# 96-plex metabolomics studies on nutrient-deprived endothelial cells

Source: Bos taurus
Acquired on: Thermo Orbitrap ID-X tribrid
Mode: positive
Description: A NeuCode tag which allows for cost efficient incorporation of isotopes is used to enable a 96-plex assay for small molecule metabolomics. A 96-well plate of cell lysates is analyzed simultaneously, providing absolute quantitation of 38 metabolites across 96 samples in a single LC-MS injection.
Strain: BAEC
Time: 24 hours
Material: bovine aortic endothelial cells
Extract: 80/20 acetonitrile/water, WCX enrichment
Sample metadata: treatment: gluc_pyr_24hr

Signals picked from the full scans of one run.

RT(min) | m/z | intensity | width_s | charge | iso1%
12.78 | 219.744 | 4.2e5 | 6 | - | -
12.78 | 215.659 | 2.6e5 | 6 | - | -
12.78 | 216.137 | 2.4e5 | 5 | - | -
12.78 | 219.245 | 1.3e5 | 6 | - | -
12.78 | 254.311 | 1.0e6 | 6 | 2 | 41
12.78 | 250.295 | 4.9e5 | 6 | - | -
12.78 | 254.309 | 4.8e5 | 5 | 2 | 31
12.78 | 260.281 | 4.8e5 | 5 | - | -
12.78 | 255.756 | 4.2e5 | 6 | - | -
12.78 | 249.783 | 4.0e5 | 5 | 2 | 46
12.78 | 259.256 | 3.9e5 | 6 | - | -
12.78 | 250.238 | 3.8e5 | 6 | - | -
12.78 | 255.759 | 3.6e5 | 6 | - | -
12.78 | 254.750 | 3.6e5 | 5 | - | -
12.78 | 250.248 | 2.5e5 | 5 | - | -
12.78 | 251.290 | 2.4e5 | 6 | - | -
12.78 | 255.269 | 2.4e5 | 5 | - | -
12.78 | 254.753 | 2.1e5 | 5 | - | -
12.78 | 255.257 | 1.8e5 | 6 | - | -
12.78 | 253.807 | 1.6e5 | 6 | - | -
12.78 | 253.806 | 1.1e5 | 6 | - | -
12.78 | 284.291 | 5.1e5 | 8 | - | -
12.78 | 276.297 | 3.7e5 | 5 | - | -
12.78 | 282.274 | 2.6e5 | 8 | - | -
12.78 | 277.280 | 1.9e5 | 6 | - | -
12.78 | 285.283 | 1.9e5 | 13 | - | -
12.78 | 277.305 | 1.3e5 | 9 | - | -
12.80 | 213.126 | 1.9e5 | 17 | - | -
12.80 | 255.251 | 3.7e5 | 6 | - | -
12.80 | 256.804 | 3.7e5 | 5 | - | -
12.80 | 256.801 | 2.9e5 | 6 | - | -
12.80 | 252.238 | 2.4e5 | 11 | - | -
12.80 | 255.253 | 2.3e5 | 8 | - | -
12.80 | 253.244 | 1.8e5 | 13 | - | -
12.80 | 258.754 | 1.6e5 | 6 | - | -
12.80 | 251.291 | 1.5e5 | 6 | - | -
12.80 | 249.274 | 1.3e5 | 9 | - | -
12.80 | 255.770 | 1.1e5 | 13 | - | -
12.81 | 276.810 | 4.4e5 | 6 | - | -
12.81 | 283.315 | 1.4e5 | 8 | - | -
12.81 | 278.275 | 1.2e5 | 13 | - | -
12.81 | 279.274 | 1.2e5 | 6 | - | -
12.81 | 283.255 | 1.1e5 | 8 | - | -
12.83 | 215.218 | 1.8e5 | 5 | 1 | 16
12.83 | 260.262 | 1.8e5 | 9 | - | -
12.83 | 257.270 | 1.8e5 | 8 | - | -
12.83 | 251.292 | 1.2e5 | 12 | - | -
12.83 | 256.265 | 1.2e5 | 6 | - | -
12.84 | 282.279 | 4.9e5 | 9 | - | -
12.84 | 277.269 | 2.8e5 | 9 | - | -
12.84 | 284.791 | 2.0e5 | 8 | - | -
12.84 | 279.281 | 1.9e5 | 13 | - | -
12.84 | 280.300 | 1.8e5 | 6 | - | -
12.84 | 277.319 | 1.7e5 | 6 | - | -
12.84 | 283.784 | 1.7e5 | 6 | - | -
12.85 | 214.212 | 5.0e5 | 5 | 2 | 22
12.85 | 214.215 | 2.6e5 | 6 | - | -
12.85 | 215.194 | 1.8e5 | 9 | - | -
12.85 | 216.231 | 1.2e5 | 6 | - | -
12.85 | 249.301 | 9.5e5 | 5 | - | -
12.85 | 259.756 | 3.6e5 | 6 | - | -
12.85 | 255.777 | 3.5e5 | 6 | - | -
12.85 | 255.773 | 2.5e5 | 6 | - | -
12.85 | 251.285 | 2.2e5 | 5 | - | -
12.85 | 259.758 | 2.0e5 | 11 | - | -
12.85 | 251.271 | 1.8e5 | 28 | - | -
12.85 | 255.284 | 1.8e5 | 13 | - | -
12.85 | 250.251 | 1.6e5 | 6 | - | -
12.86 | 281.254 | 1.1e6 | 5 | - | -
12.86 | 282.276 | 1.1e6 | 8 | - | -
12.86 | 275.806 | 7.5e5 | 5 | 1 | 14
12.86 | 284.291 | 6.8e5 | 8 | - | -
12.86 | 283.288 | 5.3e5 | 8 | - | -
12.86 | 285.295 | 5.2e5 | 9 | - | -
12.86 | 281.270 | 3.7e5 | 8 | - | -
12.86 | 285.297 | 3.3e5 | 9 | - | -
12.86 | 284.286 | 2.0e5 | 10 | - | -
12.86 | 277.272 | 1.6e5 | 8 | - | -
12.86 | 283.266 | 1.4e5 | 9 | - | -
12.86 | 283.316 | 1.1e5 | 11 | - | -
12.88 | 212.144 | 1.0e6 | 6 | - | -
12.88 | 210.224 | 2.0e5 | 5 | - | -
12.88 | 249.328 | 8.0e5 | 5 | - | -
12.88 | 251.789 | 6.3e5 | 6 | 2 | 25
12.88 | 256.762 | 6.0e5 | 5 | - | -
12.88 | 249.331 | 5.8e5 | 5 | - | -
12.88 | 250.833 | 5.4e5 | 5 | - | -
12.88 | 250.784 | 4.6e5 | 5 | - | -
12.88 | 251.296 | 4.2e5 | 6 | - | -
12.88 | 256.758 | 2.9e5 | 5 | - | -
12.88 | 253.258 | 2.0e5 | 8 | - | -
12.88 | 252.273 | 2.0e5 | 8 | - | -
12.88 | 259.208 | 1.8e5 | 5 | - | -
12.88 | 250.782 | 1.3e5 | 6 | - | -
12.89 | 282.260 | 3.8e5 | 8 | - | -
12.89 | 285.300 | 3.2e5 | 9 | 2 | 21
12.89 | 280.260 | 2.0e5 | 9 | - | -
12.89 | 279.257 | 1.6e5 | 11 | - | -
12.89 | 276.801 | 1.4e5 | 7 | - | -
12.89 | 281.768 | 1.3e5 | 8 | - | -
